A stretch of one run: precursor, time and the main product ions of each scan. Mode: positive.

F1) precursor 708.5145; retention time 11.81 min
Mass: 439.2058; 495.2683; 496.2709; 551.3309; 552.3333; 553.3334; 607.3939; 608.3963; 609.3984; 663.4555; 664.4614; 665.4620; 708.5141
Relative: 7; 58; 19; 87; 33; 5; 100; 37; 8; 90; 41; 8; 14

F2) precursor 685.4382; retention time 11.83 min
Mass: 685.4381
Relative: 100

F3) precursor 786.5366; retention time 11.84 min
Mass: 123.0916; 124.0865; 125.0820; 495.2697; 551.3318; 552.3342; 607.3937; 608.3979; 663.4587; 664.4595
Relative: 18; 100; 38; 8; 13; 6; 13; 7; 11; 6

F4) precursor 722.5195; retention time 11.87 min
Mass: 495.2729; 496.2715; 551.3317; 607.3976; 608.3983; 663.4514; 685.4397; 686.4480
Relative: 4; 6; 9; 11; 5; 8; 100; 30

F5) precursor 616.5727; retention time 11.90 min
Mass: 109.1021; 131.0878; 243.2141; 260.2378; 261.2383; 278.2498; 279.2496; 338.3437; 540.0122; 598.5612; 599.5579
Relative: 5; 5; 13; 100; 22; 21; 5; 12; 7; 14; 8

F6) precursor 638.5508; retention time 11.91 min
Mass: 482.5312; 638.5521
Relative: 8; 100

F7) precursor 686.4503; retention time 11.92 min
Mass: 335.1869; 438.2895; 452.2887; 475.2893; 670.7785; 671.1052; 671.4493; 672.1248; 683.4430; 684.5511; 686.4518
Relative: 2; 2; 3; 3; 4; 2; 4; 3; 6; 2; 100

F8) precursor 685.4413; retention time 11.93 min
Mass: 365.2260; 423.2587; 671.1162; 671.4496; 679.4547; 683.4437; 685.4414
Relative: 5; 4; 10; 8; 5; 5; 100

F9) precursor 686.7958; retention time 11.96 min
Mass: 335.1837; 339.2878; 423.2613; 467.3088; 615.4971; 671.1191; 686.7993
Relative: 11; 2; 2; 3; 4; 4; 100

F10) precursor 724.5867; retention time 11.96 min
Mass: 685.4327; 686.4450; 687.4449; 694.5788; 721.5027; 724.5883
Relative: 18; 12; 3; 3; 3; 100

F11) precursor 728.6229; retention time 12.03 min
Mass: 544.4384; 685.4325; 686.4420; 696.5939; 697.5967; 698.6131; 725.1552; 725.4545; 725.5381; 725.5932; 726.5968; 728.6185
Relative: 1; 4; 4; 14; 5; 4; 1; 1; 2; 3; 3; 100

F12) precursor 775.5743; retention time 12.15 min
Mass: 184.0703; 227.0871; 253.1025; 313.2782; 493.3159; 521.3468; 547.3583; 772.5768; 773.5502; 775.5724
Relative: 9; 11; 4; 4; 3; 4; 4; 5; 6; 100

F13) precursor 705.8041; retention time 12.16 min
Mass: 383.3282; 481.8078; 690.1245; 690.7981; 703.5406; 705.8032
Relative: 3; 4; 4; 5; 3; 100

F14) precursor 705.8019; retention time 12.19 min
Mass: 383.3306; 510.3330; 690.4677; 703.5155; 705.7997
Relative: 16; 3; 4; 4; 100

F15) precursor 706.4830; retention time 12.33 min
Mass: 389.2576; 409.2649; 449.2882; 496.3278; 496.8374; 703.5429; 704.5499; 706.4874
Relative: 2; 2; 4; 2; 2; 3; 2; 100

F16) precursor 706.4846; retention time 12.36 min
Mass: 331.2121; 342.2245; 438.2938; 467.3157; 481.8157; 496.3241; 679.4651; 703.5442; 706.4819
Relative: 2; 2; 2; 3; 2; 2; 2; 6; 100

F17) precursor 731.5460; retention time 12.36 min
Mass: 155.0304; 449.2884; 475.2994; 577.5160; 599.5035; 706.4847; 706.8217; 727.9818; 728.4719; 728.5710; 728.9897; 729.5541; 731.5451
Relative: 5; 9; 6; 8; 9; 4; 5; 16; 6; 10; 6; 8; 100

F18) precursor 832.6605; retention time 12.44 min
Mass: 829.6067; 830.6201; 832.6674
Relative: 3; 3; 100

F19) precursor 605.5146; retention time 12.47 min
Mass: 603.4068; 605.5134
Relative: 8; 100

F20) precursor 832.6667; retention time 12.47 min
Mass: 829.6234; 830.6016; 832.6653
Relative: 5; 2; 100

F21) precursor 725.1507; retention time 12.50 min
Mass: 660.5895; 685.4413; 709.4681; 709.8370; 710.1285; 725.1487
Relative: 8; 7; 8; 6; 6; 100

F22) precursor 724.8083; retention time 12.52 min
Mass: 685.4297; 710.1429; 724.8173
Relative: 15; 8; 100

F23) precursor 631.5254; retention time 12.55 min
Mass: 628.5650; 629.1069; 629.5672; 631.5285
Relative: 4; 3; 3; 100

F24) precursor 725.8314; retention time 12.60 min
Mass: 685.4331; 725.8276
Relative: 9; 100

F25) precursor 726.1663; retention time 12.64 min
Mass: 685.4418; 686.4308; 726.1653
Relative: 15; 7; 100

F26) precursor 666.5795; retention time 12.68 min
Mass: 666.4608; 666.5775; 666.7685
Relative: 4; 100; 4

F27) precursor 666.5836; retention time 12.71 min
Mass: 311.2934; 663.4933; 666.5809
Relative: 1; 1; 100

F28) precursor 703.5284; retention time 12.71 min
Mass: 335.1831; 336.1886; 703.5301
Relative: 81; 16; 100

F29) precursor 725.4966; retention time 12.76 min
Mass: 357.1659; 438.2876; 467.3143; 496.3394; 685.4387; 722.4765; 725.4957
Relative: 12; 3; 3; 4; 4; 3; 100

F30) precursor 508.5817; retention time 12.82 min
Mass: 506.5471; 508.5833
Relative: 3; 100

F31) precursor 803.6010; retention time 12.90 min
Mass: 227.0897; 253.1033; 547.3636; 799.4908; 800.4872; 800.6159; 801.4903; 801.5986; 803.5985
Relative: 17; 6; 10; 6; 16; 7; 10; 7; 100

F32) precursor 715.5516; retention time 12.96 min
Mass: 411.3092; 578.5178; 599.5039; 712.4385; 713.3616; 713.4410; 715.5474
Relative: 5; 7; 9; 27; 11; 16; 100

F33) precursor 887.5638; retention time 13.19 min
Mass: 184.0733; 283.0185; 284.0247; 605.5513; 606.5533; 607.5548; 627.5343; 629.5571; 887.5637
Relative: 50; 100; 12; 18; 13; 5; 7; 6; 33

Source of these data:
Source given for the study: food metagenome
Instrument: maXis
Method: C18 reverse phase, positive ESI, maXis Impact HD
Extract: ethanol-water
Material: food
Title: GFOP - Food - Plate1-26;28
Repository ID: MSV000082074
